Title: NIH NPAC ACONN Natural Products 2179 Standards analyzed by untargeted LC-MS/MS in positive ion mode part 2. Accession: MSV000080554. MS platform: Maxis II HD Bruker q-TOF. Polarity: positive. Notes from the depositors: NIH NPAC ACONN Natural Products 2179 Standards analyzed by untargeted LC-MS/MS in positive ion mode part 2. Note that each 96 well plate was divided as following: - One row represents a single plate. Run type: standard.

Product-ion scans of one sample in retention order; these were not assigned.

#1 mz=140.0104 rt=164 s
above 33% of base peak: 78.9961; 97.0071; 99.0032; 124.9660 | 8-33%: 80.9916; 88.9942; 102.0016; 104.0118; 108.9687; 109.0147; 110.0081; 111.9589; 115.0164; 117.0046; 119.0150; 122.9896; 124.9985; 125.9746; 126.9544 | below 8%: 107.9591

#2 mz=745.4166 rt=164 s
above 33% of base peak: 79.0204; 451.3213; 469.3376 | 8-33%: 95.0841; 173.1358; 187.1512; 201.1637; 202.1692; 405.3249; 423.3275; 433.3102; 441.3344; 452.3347 | below 8%: 80.0229; 105.0716; 119.0811; 121.1008; 125.0956; 147.1171; 174.1363; 175.1569; 185.1321; 203.1826; 205.1596; 213.0919; 221.1530; 223.1667; 229.1679; 231.1801; 259.1720; 267.1113; 425.3414; 470.3527; 471.3481; 631.3922; 690.3868

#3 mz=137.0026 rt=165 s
above 33% of base peak: 86.9924; 95.0096; 95.9973; 104.0147 | 8-33%: 77.9872; 86.0032; 116.0067 | below 8%: 77.9622; 78.9903; 85.9749; 86.9579; 87.9279; 87.9972; 95.0902; 95.1271; 97.0047; 125.0126

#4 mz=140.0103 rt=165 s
above 33% of base peak: 78.9953; 80.9924; 97.0075; 99.0051 | 8-33%: 79.0195; 79.9568; 106.9532; 115.0519; 119.0184; 124.9669; 125.0125; 127.9500; 128.9907 | below 8%: 95.9575; 113.0221; 121.9965; 122.9811; 125.9729; 126.9790

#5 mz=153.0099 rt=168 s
above 33% of base peak: 74.9298; 78.9943; 79.0179; 97.0054; 118.0164; 122.9695; 123.0078; 141.0150 | 8-33%: 89.9722; 90.9178; 92.9475; 93.9869; 100.0063; 100.9967; 102.9404; 104.9949; 108.9842; 109.0122; 110.0195; 115.0186; 123.9757; 132.0130; 139.0025; 140.9500; 140.9796; 141.9884; 147.9240 | below 8%: 108.9579; 118.9853; 123.9289; 137.9285; 138.9613; 142.9777

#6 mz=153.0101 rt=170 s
above 33% of base peak: 78.9964; 97.0072 | 8-33%: 79.0222; 101.0161; 104.9959; 108.9865; 109.0122; 118.0170; 123.0051; 139.0012; 140.9774; 141.0159 | below 8%: 85.8686; 90.9450; 90.9813; 91.9577; 104.9597; 105.9550; 105.9686; 107.9829; 110.0168; 110.8756; 114.9909; 115.0188; 122.9728; 123.9749; 141.9815; 143.9557

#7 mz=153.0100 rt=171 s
above 33% of base peak: 78.9964; 97.0077; 110.0182 | 8-33%: 74.9395; 90.9793; 100.9434; 101.0098; 104.9940; 118.0186; 123.0067; 123.9760; 140.9794; 141.0150; 141.9899 | below 8%: 79.0200; 88.9791; 99.0127; 102.0162; 102.9520; 106.9550; 106.9788; 108.0091; 108.9144; 108.9905; 111.0243; 115.0175; 122.9650; 125.9888; 126.9225; 126.9999; 133.0160; 136.9304; 139.0121; 139.9010; 150.9697

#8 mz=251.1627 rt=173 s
above 33% of base peak: 134.9778; 147.0424; 164.0697; 173.0738; 182.0775; 190.9245; 251.1622 | 8-33%: 78.0065; 91.0536; 93.0666; 95.0908; 104.1074; 109.1031; 115.0123; 117.0387; 120.0840; 126.0461; 127.0226; 133.0519; 133.1012; 138.0355; 139.9234; 145.0656; 147.1138; 151.1146; 156.0992; 170.9991; 172.9023; 174.9028; 187.0298; 191.1029; 203.0658; 208.9354; 217.0737; 219.0290; 249.0609

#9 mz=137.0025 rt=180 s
above 33% of base peak: 77.9866; 86.0035; 86.9926; 95.0100; 95.9984; 104.0142 | 8-33%: 78.0128; 87.9926; 97.0055; 102.9527; 116.0070 | below 8%: 70.9818; 76.9992; 87.1074; 92.9869; 94.9879; 103.9553; 104.9993; 107.0472; 109.0006; 117.9926; 125.0074; 134.9218

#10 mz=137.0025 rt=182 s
above 33% of base peak: 86.9930; 95.0090; 96.0000; 104.0141 | 8-33%: 76.9946; 77.9874; 86.0029; 116.0061; 125.0122 | below 8%: 74.0080; 78.9838; 79.0029; 82.0077; 83.0185; 85.9770; 87.0521; 87.0988; 87.9283; 87.9981; 90.9478; 94.9196; 95.0851; 97.0052; 99.0048; 103.9872; 105.0149; 107.0013; 108.0114

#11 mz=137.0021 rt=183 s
above 33% of base peak: 77.9881; 86.9924; 95.0088; 95.9980; 104.0140 | 8-33%: 86.0025; 107.9941; 116.0069; 125.0124 | below 8%: 69.9930; 74.9764; 76.9917; 78.0154; 79.0220; 79.9900; 80.0127; 85.9807; 87.9294; 87.9969; 88.9945; 89.0959; 97.0010; 97.0448; 98.0974; 98.9647; 100.9397; 102.9517; 103.9878; 105.0128; 116.9816; 117.9993; 118.9451

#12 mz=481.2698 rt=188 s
above 33% of base peak: 260.0938; 408.1839; 481.2715 | 8-33%: 227.0581; 236.0931; 245.0671; 248.0916; 316.1319; 322.1106; 326.1400; 336.1613; 364.1535; 365.1622; 380.1883; 407.1964; 409.1868 | below 8%: 164.0363; 203.0572; 216.0647; 217.0758; 222.0775; 278.0847; 282.1162; 292.0962; 293.1033; 306.1138; 310.1072; 323.1126; 332.1312; 334.1440; 338.1384; 350.1386; 366.1765; 381.1830; 392.1545; 393.1807

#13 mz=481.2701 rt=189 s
above 33% of base peak: 227.0587; 260.0934; 408.1811; 481.2705 | 8-33%: 216.0665; 245.0685; 248.0921; 261.1002; 308.0957; 326.1435; 380.1841; 407.1989; 409.1792 | below 8%: 121.0272; 131.0878; 160.1191; 173.0899; 188.0657; 204.0647; 228.0668; 246.0788; 278.0798; 319.1159; 322.1135; 323.1275; 332.1292; 336.1220; 336.1585; 347.1476; 348.1216; 352.1504; 364.1573; 365.1628; 393.1772; 408.1201; 449.2434

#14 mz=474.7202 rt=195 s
above 33% of base peak: 140.0024; 158.0129; 176.0225; 218.0154; 236.0271 | 8-33%: 95.0853; 107.0861; 109.1007; 121.1007; 137.1323; 194.0336; 278.0377; 296.0309 | below 8%: 81.0679; 119.0838; 123.1172; 133.1019; 135.1180; 145.1004; 149.1319; 152.9921; 161.1318; 173.1340; 175.1506; 177.0270; 177.1634; 187.1491; 200.0226; 219.0146; 220.0121; 237.0304; 260.0250; 297.0312; 409.3484; 435.7128; 455.3500

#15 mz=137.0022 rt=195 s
above 33% of base peak: 86.0028; 86.9916; 95.0094; 95.9984; 104.0129 | 8-33%: 77.9863; 87.9279; 87.9978; 97.0014; 116.0039; 125.0124 | below 8%: 70.0006; 71.9244; 76.9973; 78.0133; 78.9909; 79.0138; 87.0184; 96.0821; 102.0122; 102.9513; 105.0120; 107.0033; 117.0571; 118.9471; 118.9945; 120.9626; 122.0710; 129.0062

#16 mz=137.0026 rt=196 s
above 33% of base peak: 77.9878; 86.9935; 95.0097; 95.9988; 104.0123; 116.0058; 125.0096 | 8-33%: 86.0025; 87.9268; 95.9768; 96.0457; 96.9979; 99.9985; 100.9931; 107.0185; 108.0107; 118.9240; 123.9926 | below 8%: 88.9533; 92.9854; 106.9270; 117.0027; 118.9450; 120.9762

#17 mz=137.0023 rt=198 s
above 33% of base peak: 77.9879; 86.9927; 95.0089; 95.9987; 104.0157 | 8-33%: 86.0031; 87.9952; 116.0061; 125.0120 | below 8%: 73.9810; 74.9734; 76.9965; 78.9882; 97.0036; 102.9084; 105.0128; 107.0009; 107.9889; 113.0164; 116.0840; 116.9941; 118.9499; 126.0099

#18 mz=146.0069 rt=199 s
above 33% of base peak: 86.9924; 95.0074; 95.9996; 104.0148; 134.9199 | 8-33%: 71.9284; 72.9367; 77.9873; 86.0051; 90.9474; 97.0024; 100.9442; 108.9621; 116.0038; 116.9074; 117.9720; 124.9908 | below 8%: 70.9514; 73.9378; 74.9909; 78.9777; 85.8942; 88.9108; 89.0047; 89.9693; 90.9713; 99.0013; 106.9233; 109.9909; 112.8722; 116.9745; 123.9916; 124.9333; 127.9692; 138.9439; 146.0073

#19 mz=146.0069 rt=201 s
above 33% of base peak: 95.0102; 95.9978; 104.0156 | 8-33%: 72.9236; 72.9385; 77.0002; 86.0029; 86.9929; 89.9686; 90.9470; 96.9966; 100.9438; 108.9584; 116.0051; 116.9082; 118.9524; 134.9194; 135.9201; 136.9361 | below 8%: 70.9586; 71.9568; 73.9387; 77.9871; 78.9968; 86.0708; 88.9695; 95.0787; 98.9659; 99.0033; 100.9299; 106.9229; 117.0051; 118.9696; 125.9338; 126.9699; 136.9144

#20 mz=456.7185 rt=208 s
above 33% of base peak: 158.0141; 176.0232; 218.0163; 236.0255 | 8-33%: 105.0718; 107.0847; 116.0103; 119.0882; 123.1183; 134.0130; 137.1180; 140.0003; 145.0990; 157.9910; 159.1163; 161.1322; 170.9655; 175.0411; 175.8339; 176.9914; 178.1262; 184.0264; 193.1180; 199.0031; 212.0280; 217.1548; 227.1470; 232.9810; 235.9896; 237.0072; 255.2139; 261.0254; 278.0423; 285.2458; 320.0424; 397.2355

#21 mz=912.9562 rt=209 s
above 33% of base peak: 72.0803; 289.1582; 502.2700; 781.3943; 781.8980; 782.3932; 825.3231; 912.9576 | 8-33%: 84.0439; 101.0694; 120.0807; 126.0546; 214.1242; 218.1033; 219.1060; 228.1335; 263.1378; 271.0505; 306.1859; 311.1670; 313.1861; 328.1671; 349.6555; 366.1001; 417.2137; 507.1192; 600.2101; 625.8123; 668.3394; 668.8423; 682.3536; 682.8419; 783.4304; 784.4445; 801.4388; 826.3329

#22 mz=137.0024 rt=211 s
above 33% of base peak: 86.9927; 95.0088; 95.9994; 104.0152 | 8-33%: 77.9873; 86.0024; 87.9994; 116.0064; 125.0094 | below 8%: 75.0133; 76.9943; 79.0203; 80.0114; 82.0051; 86.0911; 87.1214; 95.0537; 97.0006; 97.9930; 98.9856; 101.0077; 105.0045; 109.9901; 110.0159; 116.9965; 117.9976; 134.9820

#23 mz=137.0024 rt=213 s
above 33% of base peak: 86.9928; 95.0085; 95.9996; 104.0149 | 8-33%: 77.9892; 86.0039; 87.9285; 97.0026; 100.0004; 116.0073 | below 8%: 71.0089; 77.9709; 78.9926; 79.0220; 85.9692; 88.0716; 88.9011; 94.9770; 95.0457; 99.0035; 100.9942; 105.0055; 108.0106; 108.9965; 109.0134; 110.9986; 116.9966; 119.9202; 125.0072; 134.0137

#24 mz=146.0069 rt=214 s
above 33% of base peak: 86.0019; 86.9927; 95.0089; 95.9982; 104.0145 | 8-33%: 71.9266; 72.9372; 77.9876; 86.9730; 87.9967; 88.9679; 90.9485; 108.9736; 116.0066; 116.9088; 134.9194; 136.9171 | below 8%: 71.9575; 74.0094; 78.0095; 79.0219; 86.0461; 97.0000; 102.9544; 106.9751; 108.9556; 113.0180; 116.9773; 117.8815; 117.9083; 118.9046; 119.9482; 121.9291; 135.9167; 135.9386; 137.9253

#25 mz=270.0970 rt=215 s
above 33% of base peak: 79.0205; 155.1665 | 8-33%: 79.0516; 91.0483; 95.0076; 105.0684; 115.9808; 125.0041; 130.0703; 134.0756; 134.9779; 140.0686; 147.9664; 148.9720; 150.1359; 151.0318; 157.0203; 157.0420; 162.9512; 163.9574; 172.0078; 181.9678; 182.9715; 186.2257; 190.0777; 191.0160; 193.0338; 205.1097; 209.0986; 210.1052; 227.9773; 233.0941; 233.8985; 235.1010; 243.0875; 256.1043

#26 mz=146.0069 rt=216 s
above 33% of base peak: 90.9469; 95.0087; 95.9996 | 8-33%: 71.9285; 77.9870; 86.0040; 86.9941; 87.9936; 88.9125; 88.9702; 89.9450; 102.9558; 104.0146; 108.9596; 116.0064; 116.9065; 118.9046; 134.9186; 135.9118; 136.9138 | below 8%: 72.9370; 76.9545; 87.9052; 89.9008; 106.9765; 106.9978; 115.9761; 117.0025; 117.0583; 121.9291; 124.9887; 125.0083; 137.9451; 138.9361; 139.9272

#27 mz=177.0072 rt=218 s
above 33% of base peak: 95.0086; 96.0057; 104.0137 | 8-33%: 76.9982; 86.0033; 86.9997; 91.0543; 105.0115; 116.0059; 117.0047; 125.0105; 126.0105; 146.0078 | below 8%: 77.9954; 78.9960; 87.9961; 97.0023; 106.0129; 108.9919; 118.0012; 147.0065

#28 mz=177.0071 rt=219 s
above 33% of base peak: 95.0091; 104.0137 | 8-33%: 76.9990; 86.0028; 86.9933; 91.0556; 96.0057; 105.0123; 116.0057; 117.0025; 118.0012; 125.0097; 126.0094; 146.0068; 147.0066 | below 8%: 77.9877; 79.0231; 87.9977; 97.0030; 106.0095; 107.0014; 108.0006; 108.9977; 119.0496

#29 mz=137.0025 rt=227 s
above 33% of base peak: 86.0036; 86.9918; 95.0093; 95.9984; 104.0141; 116.0056 | 8-33%: 77.9892 | below 8%: 74.9744; 78.9862; 79.0221; 117.0034; 120.9640; 125.0113; 134.0417

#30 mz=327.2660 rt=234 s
above 33% of base peak: 170.9167; 173.8988; 188.9256; 240.2300; 248.9315 | 8-33%: 79.0220; 95.0826; 110.0603; 118.0311; 131.0472; 131.0869; 137.9350; 144.0103; 155.0816; 155.8913; 171.9040; 183.1731; 186.9270; 187.9253; 192.9117; 193.9595; 199.0345; 211.0662; 226.0533; 226.2160; 237.0482; 248.0262 | below 8%: 128.0697; 128.9173; 152.9490; 172.9461; 189.9289; 191.8931; 249.9350; 283.0911; 284.1331
